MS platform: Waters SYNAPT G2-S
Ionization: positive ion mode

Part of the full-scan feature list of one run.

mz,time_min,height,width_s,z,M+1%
263.8866,13.69,7.1e2,20,-,-
249.8733,13.69,4.2e2,23,-,-
131.9298,13.77,1.4e4,15,-,-
133.9279,13.77,6.9e3,15,-,-
135.9267,13.77,2.1e3,20,-,-
293.9666,13.77,1.6e3,28,-,-
350.9649,13.77,6.4e2,15,-,-
131.9735,13.82,4.3e2,32,-,-
181.9860,13.88,9.1e2,43,-,-
193.9145,13.96,6.0e2,23,-,-
160.9646,14.02,5.4e2,32,-,-
217.8596,14.02,4.9e2,68,-,-
192.9281,14.10,6.5e2,28,-,-
262.8571,14.15,6.0e2,41,-,-
275.8878,14.15,5.1e2,44,-,-
242.8887,14.15,5.0e2,28,-,-
135.9920,14.23,6.6e2,56,-,-
197.9095,14.29,5.8e2,28,-,-
310.9384,14.29,4.9e2,25,-,-
